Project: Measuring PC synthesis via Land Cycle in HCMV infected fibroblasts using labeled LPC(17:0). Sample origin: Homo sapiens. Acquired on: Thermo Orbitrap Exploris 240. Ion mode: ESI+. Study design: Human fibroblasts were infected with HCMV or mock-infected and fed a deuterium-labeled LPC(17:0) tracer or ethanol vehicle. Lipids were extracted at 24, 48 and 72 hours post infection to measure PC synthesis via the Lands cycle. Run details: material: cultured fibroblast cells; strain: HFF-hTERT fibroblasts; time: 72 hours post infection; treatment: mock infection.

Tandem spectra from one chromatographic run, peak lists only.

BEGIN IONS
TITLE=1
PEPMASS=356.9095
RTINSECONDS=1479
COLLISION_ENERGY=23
171.864 100
235.888 88
343.194 84
112.014 83
283.091 81
END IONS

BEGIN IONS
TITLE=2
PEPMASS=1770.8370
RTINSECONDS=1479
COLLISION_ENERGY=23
277.956 100
368.895 95
924.738 90
528.985 90
894.262 89
700.596 89
1229.070 87
1241.287 83
172.003 81
658.994 80
END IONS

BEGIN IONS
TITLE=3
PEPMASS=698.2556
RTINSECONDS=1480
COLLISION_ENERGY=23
295.103 100
239.096 75
221.085 51
310.963 36
158.960 36
398.282 35
369.122 33
333.897 31
END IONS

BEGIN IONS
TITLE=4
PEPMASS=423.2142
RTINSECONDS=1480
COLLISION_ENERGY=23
423.214 100
82.928 7
240.860 7
81.045 6
343.109 6
END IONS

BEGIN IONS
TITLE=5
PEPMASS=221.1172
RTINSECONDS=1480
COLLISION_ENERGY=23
221.117 100
90.977 37
135.982 6
94.073 6
END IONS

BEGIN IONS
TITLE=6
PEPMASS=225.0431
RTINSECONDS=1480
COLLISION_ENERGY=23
225.043 100
202.066 60
56.057 30
95.055 30
145.851 29
76.926 27
END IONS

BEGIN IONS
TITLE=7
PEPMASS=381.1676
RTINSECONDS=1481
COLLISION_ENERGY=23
381.167 100
104.019 8
103.065 7
354.106 7
147.091 7
58.076 7
102.057 7
52.952 6
END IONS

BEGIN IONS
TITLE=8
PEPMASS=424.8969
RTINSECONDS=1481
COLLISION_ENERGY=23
229.131 100
388.700 94
344.263 90
50.999 86
END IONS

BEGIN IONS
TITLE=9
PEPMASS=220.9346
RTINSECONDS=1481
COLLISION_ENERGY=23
90.977 100
144.873 19
93.874 18
END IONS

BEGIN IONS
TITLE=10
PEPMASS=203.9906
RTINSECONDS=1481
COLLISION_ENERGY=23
203.991 100
57.983 16
92.124 15
END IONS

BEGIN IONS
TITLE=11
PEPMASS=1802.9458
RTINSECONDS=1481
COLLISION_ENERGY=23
240.563 100
158.405 98
1092.725 95
719.994 95
169.600 92
179.612 90
END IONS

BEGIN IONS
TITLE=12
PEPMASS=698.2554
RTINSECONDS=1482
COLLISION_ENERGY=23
202.066 100
80.948 65
323.991 59
519.194 55
END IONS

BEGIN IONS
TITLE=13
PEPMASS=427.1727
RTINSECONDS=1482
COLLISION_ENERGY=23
427.172 100
325.077 23
288.895 21
62.915 20
350.685 20
233.286 17
END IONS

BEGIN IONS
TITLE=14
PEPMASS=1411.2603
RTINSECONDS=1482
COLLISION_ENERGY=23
1140.010 100
797.532 99
154.869 94
370.223 93
440.292 91
408.443 90
END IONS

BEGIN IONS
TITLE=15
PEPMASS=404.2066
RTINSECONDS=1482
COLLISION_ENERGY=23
76.903 100
54.998 87
213.995 86
293.987 86
78.992 84
231.910 81
52.948 77
398.085 76
END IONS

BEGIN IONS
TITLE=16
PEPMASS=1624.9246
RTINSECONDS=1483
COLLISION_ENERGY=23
754.355 100
274.624 92
1175.398 88
1368.186 84
398.764 77
366.846 72
234.041 71
END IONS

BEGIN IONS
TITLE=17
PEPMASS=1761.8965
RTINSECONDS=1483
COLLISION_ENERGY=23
294.779 100
290.299 90
244.829 87
1467.393 79
230.147 76
END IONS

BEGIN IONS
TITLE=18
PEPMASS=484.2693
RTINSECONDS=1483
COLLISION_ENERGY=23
484.273 100
156.169 58
144.184 49
442.373 49
222.244 49
94.059 46
151.959 43
END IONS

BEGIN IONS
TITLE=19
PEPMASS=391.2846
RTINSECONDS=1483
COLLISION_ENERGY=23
199.864 100
321.783 89
109.099 82
229.090 81
134.074 78
61.079 78
117.893 76
364.715 74
END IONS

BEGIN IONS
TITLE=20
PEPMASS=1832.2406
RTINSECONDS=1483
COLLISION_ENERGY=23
1567.624 100
184.063 88
1075.725 86
1778.847 79
240.913 77
404.753 74
400.058 71
274.232 71
803.012 69
645.452 66
END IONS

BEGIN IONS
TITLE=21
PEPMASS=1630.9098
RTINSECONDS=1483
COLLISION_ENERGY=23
726.484 100
1322.518 94
786.047 94
289.024 87
END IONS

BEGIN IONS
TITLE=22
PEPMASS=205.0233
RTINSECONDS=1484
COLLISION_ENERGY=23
205.023 100
88.978 28
193.184 13
53.042 12
193.969 11
END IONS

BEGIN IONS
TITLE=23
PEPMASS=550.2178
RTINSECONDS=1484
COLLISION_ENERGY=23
318.716 100
89.971 92
414.072 83
267.959 74
END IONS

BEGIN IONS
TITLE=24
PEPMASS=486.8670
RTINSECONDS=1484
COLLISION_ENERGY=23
78.434 100
479.121 99
96.718 90
131.013 88
123.518 88
77.243 88
120.589 82
END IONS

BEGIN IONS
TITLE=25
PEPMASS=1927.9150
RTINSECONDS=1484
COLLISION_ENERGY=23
1317.947 100
156.403 98
762.811 94
829.966 93
212.484 89
913.527 87
390.670 85
END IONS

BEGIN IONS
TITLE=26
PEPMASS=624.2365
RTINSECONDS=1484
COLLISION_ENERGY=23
239.095 100
143.929 78
464.432 77
214.173 72
END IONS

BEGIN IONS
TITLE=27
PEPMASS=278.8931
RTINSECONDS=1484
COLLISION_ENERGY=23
62.049 100
238.043 96
149.913 90
139.878 75
63.075 73
END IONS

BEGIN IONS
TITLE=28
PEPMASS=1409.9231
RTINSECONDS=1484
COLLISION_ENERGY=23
202.066 100
1220.296 66
906.966 57
219.760 55
926.728 52
END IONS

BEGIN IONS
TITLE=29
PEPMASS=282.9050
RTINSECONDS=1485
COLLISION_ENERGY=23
213.002 100
265.186 89
154.916 85
188.780 80
68.076 80
75.100 78
77.914 76
END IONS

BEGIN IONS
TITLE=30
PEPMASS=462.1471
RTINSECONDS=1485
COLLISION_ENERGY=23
74.903 100
319.310 96
60.088 90
76.905 87
176.844 83
198.143 76
END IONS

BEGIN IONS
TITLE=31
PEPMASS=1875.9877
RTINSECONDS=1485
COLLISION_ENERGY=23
1599.891 100
483.077 98
152.214 95
1430.164 92
375.324 91
573.397 89
1080.770 86
849.231 85
623.868 84
273.665 79
END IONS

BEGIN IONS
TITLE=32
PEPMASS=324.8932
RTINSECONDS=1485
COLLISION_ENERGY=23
304.811 100
257.012 100
71.091 85
172.971 81
END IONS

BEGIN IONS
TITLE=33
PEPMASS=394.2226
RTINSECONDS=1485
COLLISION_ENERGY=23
202.066 100
119.091 67
262.110 46
END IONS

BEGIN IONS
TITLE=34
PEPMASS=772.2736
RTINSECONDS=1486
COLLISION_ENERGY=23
239.094 100
731.421 94
119.102 84
430.362 82
286.105 78
179.165 78
415.666 76
136.111 73
295.104 72
END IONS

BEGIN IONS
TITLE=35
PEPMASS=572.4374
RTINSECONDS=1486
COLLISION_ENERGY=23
426.228 100
65.981 90
84.965 88
328.188 87
377.668 83
END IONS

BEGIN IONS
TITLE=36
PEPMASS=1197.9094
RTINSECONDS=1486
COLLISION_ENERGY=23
596.785 100
129.977 91
225.035 84
320.185 79
260.868 78
176.911 75
167.880 74
198.986 71
END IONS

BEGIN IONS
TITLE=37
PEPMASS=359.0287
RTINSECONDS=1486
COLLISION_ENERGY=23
319.101 100
88.978 96
170.149 93
306.378 88
159.091 80
END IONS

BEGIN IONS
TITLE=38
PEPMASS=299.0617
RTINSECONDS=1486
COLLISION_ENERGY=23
299.063 100
64.975 96
115.094 85
249.270 81
93.931 78
END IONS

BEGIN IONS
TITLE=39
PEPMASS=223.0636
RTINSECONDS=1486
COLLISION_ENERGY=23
223.064 100
207.068 16
104.858 15
158.835 14
134.929 14
215.231 14
178.793 13
218.203 13
84.103 13
END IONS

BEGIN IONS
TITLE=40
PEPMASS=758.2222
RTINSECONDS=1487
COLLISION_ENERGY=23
299.062 100
429.089 60
503.107 59
415.036 49
359.028 39
355.070 33
281.051 27
239.095 20
221.084 13
149.045 11
END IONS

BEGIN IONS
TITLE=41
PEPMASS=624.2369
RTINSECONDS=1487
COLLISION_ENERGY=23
494.047 100
125.925 98
377.997 93
75.935 92
END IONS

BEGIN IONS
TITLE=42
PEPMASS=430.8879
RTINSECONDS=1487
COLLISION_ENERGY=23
361.024 100
343.013 75
413.761 68
161.919 58
370.930 58
END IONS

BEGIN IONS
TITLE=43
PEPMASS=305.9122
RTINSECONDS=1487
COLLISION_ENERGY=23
92.117 100
217.038 87
65.059 82
127.149 82
66.972 79
219.104 79
147.140 71
END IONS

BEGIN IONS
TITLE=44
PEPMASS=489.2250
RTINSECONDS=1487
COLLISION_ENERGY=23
489.224 100
92.108 7
156.866 7
401.989 7
83.922 6
END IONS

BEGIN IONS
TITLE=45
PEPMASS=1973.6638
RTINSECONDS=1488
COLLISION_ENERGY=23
1267.504 100
560.185 95
656.118 87
184.493 87
681.095 85
212.265 84
289.148 83
END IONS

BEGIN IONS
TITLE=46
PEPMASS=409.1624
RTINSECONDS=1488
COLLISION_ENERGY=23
409.163 100
149.113 36
269.317 34
262.707 34
263.717 30
END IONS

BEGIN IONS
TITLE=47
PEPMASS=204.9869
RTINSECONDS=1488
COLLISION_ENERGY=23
204.987 100
118.077 11
88.978 10
122.884 9
END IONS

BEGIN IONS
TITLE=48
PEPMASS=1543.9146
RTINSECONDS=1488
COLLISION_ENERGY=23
202.089 100
1284.696 77
757.212 71
278.563 60
1288.685 58
249.802 58
480.898 55
END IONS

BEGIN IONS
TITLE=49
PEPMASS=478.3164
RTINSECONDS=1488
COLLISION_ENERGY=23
221.767 100
225.221 98
329.147 90
248.960 89
312.371 84
53.914 83
272.705 82
336.835 81
137.905 78
END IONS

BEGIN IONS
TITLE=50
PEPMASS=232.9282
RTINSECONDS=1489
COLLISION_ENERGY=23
54.231 100
68.696 98
57.401 88
58.210 88
75.760 86
END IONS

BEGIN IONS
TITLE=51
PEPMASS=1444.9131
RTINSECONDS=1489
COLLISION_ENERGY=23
183.196 100
730.746 96
281.263 94
191.930 93
982.126 90
193.203 88
477.891 87
END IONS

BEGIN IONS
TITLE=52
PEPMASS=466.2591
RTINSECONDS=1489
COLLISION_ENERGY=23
389.848 100
304.980 98
244.567 97
269.654 97
369.240 93
71.838 88
59.420 88
84.402 86
97.414 80
END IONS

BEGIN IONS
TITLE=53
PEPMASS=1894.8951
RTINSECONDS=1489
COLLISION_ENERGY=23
214.591 100
1240.009 97
545.596 95
314.924 92
400.758 87
1153.785 83
1179.573 83
499.127 79
986.483 78
170.245 77
END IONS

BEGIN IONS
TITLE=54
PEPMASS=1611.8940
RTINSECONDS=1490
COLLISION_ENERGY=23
1059.815 100
1228.320 82
352.278 77
292.588 76
999.444 74
END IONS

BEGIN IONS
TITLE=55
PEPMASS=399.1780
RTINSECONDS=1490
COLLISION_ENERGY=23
399.178 100
159.162 2
133.976 2
292.848 2
198.808 2
210.012 2
291.098 2
END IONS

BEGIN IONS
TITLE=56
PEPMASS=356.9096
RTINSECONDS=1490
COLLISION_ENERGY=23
102.030 100
248.996 96
101.895 90
END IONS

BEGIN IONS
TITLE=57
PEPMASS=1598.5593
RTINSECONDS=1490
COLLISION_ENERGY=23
1333.718 100
1359.400 89
412.595 85
204.557 82
170.164 81
207.966 79
371.809 75
END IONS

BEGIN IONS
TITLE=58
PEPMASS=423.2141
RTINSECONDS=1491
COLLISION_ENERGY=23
423.213 100
177.010 8
200.012 8
76.089 7
84.091 7
56.000 7
END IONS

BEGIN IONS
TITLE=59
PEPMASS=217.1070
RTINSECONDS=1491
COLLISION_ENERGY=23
217.107 100
155.070 32
98.134 25
144.098 25
54.941 24
122.975 22
END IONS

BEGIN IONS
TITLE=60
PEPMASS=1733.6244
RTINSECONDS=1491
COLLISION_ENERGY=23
847.461 100
185.317 92
219.163 88
289.958 87
169.404 81
227.919 80
210.259 79
172.630 74
440.362 71
END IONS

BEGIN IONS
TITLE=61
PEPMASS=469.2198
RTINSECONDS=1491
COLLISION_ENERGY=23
469.221 100
114.004 39
283.727 35
87.929 29
53.052 29
END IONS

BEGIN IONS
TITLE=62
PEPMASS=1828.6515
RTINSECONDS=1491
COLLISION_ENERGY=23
788.755 100
249.176 89
238.318 84
778.913 83
173.397 81
END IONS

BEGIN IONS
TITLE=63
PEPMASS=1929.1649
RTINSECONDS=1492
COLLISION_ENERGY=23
982.448 100
406.328 81
827.952 81
346.157 80
207.517 76
205.090 75
683.908 75
344.552 71
441.278 70
492.763 70
END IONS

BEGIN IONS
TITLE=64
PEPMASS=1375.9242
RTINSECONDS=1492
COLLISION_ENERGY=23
311.036 100
348.308 99
1124.018 97
174.215 91
192.177 88
348.990 84
373.416 83
213.748 83
282.771 79
END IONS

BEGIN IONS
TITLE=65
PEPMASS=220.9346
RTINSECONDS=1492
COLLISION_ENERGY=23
90.977 100
64.036 14
104.131 13
END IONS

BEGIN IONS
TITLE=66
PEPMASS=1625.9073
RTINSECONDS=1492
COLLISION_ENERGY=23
166.041 100
399.924 96
790.897 91
512.246 88
153.949 82
686.234 80
184.330 78
END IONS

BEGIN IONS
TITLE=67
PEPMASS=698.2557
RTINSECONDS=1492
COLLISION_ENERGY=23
369.122 100
295.103 85
221.084 69
202.087 39
262.751 38
86.924 37
375.678 36
239.094 36
137.174 31
318.031 31
END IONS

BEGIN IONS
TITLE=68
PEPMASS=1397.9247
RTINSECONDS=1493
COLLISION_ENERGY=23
1344.950 100
272.064 97
175.100 78
243.305 77
398.343 77
183.891 75
153.101 72
END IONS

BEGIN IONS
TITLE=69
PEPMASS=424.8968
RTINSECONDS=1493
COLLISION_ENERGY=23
331.923 100
70.913 85
297.092 85
END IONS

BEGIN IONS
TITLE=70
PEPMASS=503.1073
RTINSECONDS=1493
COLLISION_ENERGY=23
299.062 100
415.036 81
167.055 33
281.052 27
386.830 24
459.250 22
163.910 22
END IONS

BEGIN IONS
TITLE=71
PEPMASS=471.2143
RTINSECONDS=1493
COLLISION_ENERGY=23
471.214 100
468.562 38
119.896 34
147.959 29
359.259 28
257.078 28
75.991 28
62.912 27
END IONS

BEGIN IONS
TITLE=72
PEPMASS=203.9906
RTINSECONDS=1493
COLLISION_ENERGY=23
203.991 100
129.995 17
126.870 16
83.960 15
END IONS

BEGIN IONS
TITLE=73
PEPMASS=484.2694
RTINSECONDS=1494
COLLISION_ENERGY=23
484.274 100
471.009 75
128.838 69
175.069 68
END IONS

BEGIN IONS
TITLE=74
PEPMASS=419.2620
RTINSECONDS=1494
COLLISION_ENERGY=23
260.878 100
88.978 92
257.723 85
288.924 80
93.910 75
74.901 70
56.022 67
END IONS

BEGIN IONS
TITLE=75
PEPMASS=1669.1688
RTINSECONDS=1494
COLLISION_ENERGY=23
1226.946 100
165.853 85
907.878 82
295.406 82
1251.212 79
459.442 78
377.803 78
888.493 75
155.582 73
157.949 73
END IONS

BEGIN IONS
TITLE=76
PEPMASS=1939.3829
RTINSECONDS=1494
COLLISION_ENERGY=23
463.391 100
770.844 88
1691.820 87
523.056 84
592.127 82
414.564 81
164.064 74
418.411 68
196.205 68
END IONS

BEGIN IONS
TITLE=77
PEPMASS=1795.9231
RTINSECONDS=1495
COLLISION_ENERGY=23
272.993 100
1158.960 73
968.576 73
542.691 71
347.214 71
1488.492 70
1520.158 67
205.868 65
249.814 65
202.234 65
END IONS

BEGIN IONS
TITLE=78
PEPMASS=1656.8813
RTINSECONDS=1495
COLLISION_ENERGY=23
202.089 100
1304.997 79
301.071 75
1008.866 75
447.414 75
286.482 75
157.655 71
298.431 67
230.550 67
532.351 62
END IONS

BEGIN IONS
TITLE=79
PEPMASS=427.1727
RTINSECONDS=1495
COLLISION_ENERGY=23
427.172 100
216.228 16
207.060 15
146.822 15
124.872 14
375.182 14
END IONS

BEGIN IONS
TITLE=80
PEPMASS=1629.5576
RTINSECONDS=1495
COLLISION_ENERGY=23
651.644 100
653.403 90
668.257 86
444.646 85
163.447 75
155.603 75
598.477 75
226.548 74
232.128 72
332.826 70
END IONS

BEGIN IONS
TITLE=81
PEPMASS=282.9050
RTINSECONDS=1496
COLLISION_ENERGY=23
232.969 100
112.058 96
END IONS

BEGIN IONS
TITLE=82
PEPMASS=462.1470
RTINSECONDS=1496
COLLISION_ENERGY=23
240.150 100
434.195 98
121.847 85
307.108 83
END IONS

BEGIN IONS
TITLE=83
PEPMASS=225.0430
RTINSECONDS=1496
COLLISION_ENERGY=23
225.043 100
105.115 39
213.083 39
205.858 36
77.027 36
END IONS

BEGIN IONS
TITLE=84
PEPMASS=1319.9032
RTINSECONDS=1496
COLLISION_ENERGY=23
202.089 100
1188.821 59
294.384 50
END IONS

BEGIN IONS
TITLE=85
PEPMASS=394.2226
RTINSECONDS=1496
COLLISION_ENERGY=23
202.066 100
88.978 77
165.047 66
359.795 66
205.885 66
117.148 65
156.177 65
80.950 64
216.105 58
END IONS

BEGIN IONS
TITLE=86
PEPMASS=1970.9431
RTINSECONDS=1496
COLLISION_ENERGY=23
801.184 100
175.463 98
216.058 94
353.596 93
740.168 92
380.727 90
308.538 87
END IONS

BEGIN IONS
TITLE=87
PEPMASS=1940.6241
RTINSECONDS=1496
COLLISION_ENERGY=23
1519.760 100
303.416 98
832.047 96
239.736 95
1364.797 93
999.966 92
442.401 91
588.966 90
237.314 90
424.214 85
END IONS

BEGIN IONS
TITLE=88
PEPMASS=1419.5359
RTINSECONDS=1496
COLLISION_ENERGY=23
687.372 100
1220.427 99
1091.014 92
588.459 89
180.234 84
399.281 84
301.720 79
END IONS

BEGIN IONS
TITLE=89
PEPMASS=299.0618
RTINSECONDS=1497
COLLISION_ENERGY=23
299.061 100
79.046 55
53.033 50
119.060 50
58.893 50
54.974 48
151.076 47
END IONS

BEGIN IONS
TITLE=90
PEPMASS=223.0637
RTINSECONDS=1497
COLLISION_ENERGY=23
223.063 100
64.899 13
127.871 13
91.998 13
85.075 12
117.881 11
116.129 11
END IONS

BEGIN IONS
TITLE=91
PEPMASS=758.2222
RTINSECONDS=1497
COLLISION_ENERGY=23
299.062 100
429.089 67
503.107 47
415.037 43
355.070 38
281.050 32
359.028 32
239.094 25
221.084 22
341.018 12
END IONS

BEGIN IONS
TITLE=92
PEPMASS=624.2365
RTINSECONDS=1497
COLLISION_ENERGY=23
295.104 100
239.095 93
279.125 74
490.165 64
END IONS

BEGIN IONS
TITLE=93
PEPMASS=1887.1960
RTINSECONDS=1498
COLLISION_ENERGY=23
564.764 100
457.403 79
587.611 78
1362.533 73
221.719 71
627.910 71
374.528 68
546.987 67
1038.329 66
END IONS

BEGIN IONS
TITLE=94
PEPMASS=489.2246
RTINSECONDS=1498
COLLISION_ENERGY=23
489.225 100
199.972 8
53.501 8
80.474 7
288.622 7
66.869 7
65.590 7
64.699 7
END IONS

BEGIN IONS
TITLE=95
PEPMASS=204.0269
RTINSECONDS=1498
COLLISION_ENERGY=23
204.027 100
88.978 20
136.928 18
END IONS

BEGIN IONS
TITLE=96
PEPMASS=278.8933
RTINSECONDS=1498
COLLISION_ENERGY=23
51.060 100
154.059 99
179.942 94
END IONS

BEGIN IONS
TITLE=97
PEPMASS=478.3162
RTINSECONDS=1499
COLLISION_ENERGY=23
418.925 100
323.050 90
112.002 89
365.446 87
120.083 81
322.925 81
403.923 80
431.926 79
END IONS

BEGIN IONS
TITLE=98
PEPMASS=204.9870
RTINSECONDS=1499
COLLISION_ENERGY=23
204.987 100
88.978 11
94.859 9
END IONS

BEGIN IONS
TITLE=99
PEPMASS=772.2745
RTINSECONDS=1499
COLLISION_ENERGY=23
368.585 100
326.258 95
249.571 94
83.441 93
97.070 91
120.572 88
125.724 87
END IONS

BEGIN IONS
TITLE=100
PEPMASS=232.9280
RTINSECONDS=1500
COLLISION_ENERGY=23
88.978 100
117.030 79
146.162 71
END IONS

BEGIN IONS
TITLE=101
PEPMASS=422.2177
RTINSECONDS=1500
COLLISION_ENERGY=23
128.824 100
333.720 95
313.932 94
267.196 92
348.401 91
59.888 90
116.855 88
85.874 78
END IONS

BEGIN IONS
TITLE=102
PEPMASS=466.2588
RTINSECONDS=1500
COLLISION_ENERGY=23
83.950 100
97.103 81
250.215 80
175.225 77
END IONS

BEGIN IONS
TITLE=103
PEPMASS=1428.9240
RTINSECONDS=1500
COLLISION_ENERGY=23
766.842 100
722.295 99
813.551 97
398.136 92
202.142 90
946.348 87
285.992 80
397.966 77
END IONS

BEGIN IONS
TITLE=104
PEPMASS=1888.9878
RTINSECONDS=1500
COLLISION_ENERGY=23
425.392 100
625.891 100
182.819 99
195.585 98
552.448 98
1229.560 96
561.620 88
154.053 87
205.226 86
377.088 86
END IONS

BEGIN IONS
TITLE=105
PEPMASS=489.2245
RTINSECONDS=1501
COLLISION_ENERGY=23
195.694 100
156.323 85
152.106 85
228.666 79
81.401 79
289.560 76
267.228 71
END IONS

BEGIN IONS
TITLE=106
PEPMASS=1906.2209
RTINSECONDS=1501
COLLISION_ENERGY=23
1808.906 100
1401.829 97
727.988 92
152.922 90
829.153 85
753.624 84
899.124 82
696.571 81
219.556 75
END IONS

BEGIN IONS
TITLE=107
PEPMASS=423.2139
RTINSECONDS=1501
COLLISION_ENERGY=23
423.213 100
385.436 12
371.692 11
240.188 10
126.089 10
335.022 10
111.072 9
61.898 9
229.155 9
202.046 9
END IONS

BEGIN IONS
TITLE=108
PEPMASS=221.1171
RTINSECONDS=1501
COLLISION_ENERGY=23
221.117 100
90.977 28
147.893 7
88.978 7
153.941 5
219.056 5
END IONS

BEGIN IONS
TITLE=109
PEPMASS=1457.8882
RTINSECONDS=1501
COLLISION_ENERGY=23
678.401 100
673.214 93
801.160 82
341.274 82
296.258 81
END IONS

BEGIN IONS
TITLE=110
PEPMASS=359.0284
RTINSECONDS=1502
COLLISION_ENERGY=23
126.007 100
72.152 89
239.209 82
237.429 79
119.235 76
205.661 74
229.648 73
77.597 72
END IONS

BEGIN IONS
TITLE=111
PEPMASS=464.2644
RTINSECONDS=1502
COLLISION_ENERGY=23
115.840 100
98.999 95
64.982 83
142.035 75
129.836 74
END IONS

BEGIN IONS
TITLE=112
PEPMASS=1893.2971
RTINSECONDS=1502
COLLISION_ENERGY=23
1604.246 100
1544.872 98
237.880 95
688.905 93
157.352 92
747.049 90
517.286 89
682.089 81
END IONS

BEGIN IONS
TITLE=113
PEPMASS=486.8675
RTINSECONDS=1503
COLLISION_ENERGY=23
131.834 100
190.836 97
296.019 91
111.111 78
END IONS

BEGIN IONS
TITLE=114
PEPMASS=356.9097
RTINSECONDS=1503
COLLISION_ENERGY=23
245.138 100
220.784 96
159.948 84
END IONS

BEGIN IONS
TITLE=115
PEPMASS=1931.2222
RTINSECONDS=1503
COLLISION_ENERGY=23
1029.741 100
1065.948 94
214.946 93
1010.015 92
922.561 92
368.110 90
END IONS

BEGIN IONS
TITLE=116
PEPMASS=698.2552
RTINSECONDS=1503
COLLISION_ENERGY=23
369.123 100
239.095 87
295.103 58
94.001 40
269.881 39
END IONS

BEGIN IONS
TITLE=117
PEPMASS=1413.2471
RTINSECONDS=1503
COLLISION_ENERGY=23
202.089 100
1283.922 63
421.905 61
536.997 56
365.019 52
END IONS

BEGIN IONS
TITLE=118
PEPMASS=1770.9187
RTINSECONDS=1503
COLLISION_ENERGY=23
712.886 100
150.595 93
1443.948 86
168.698 83
200.423 79
819.240 78
231.667 77
168.295 76
418.112 72
353.136 71
END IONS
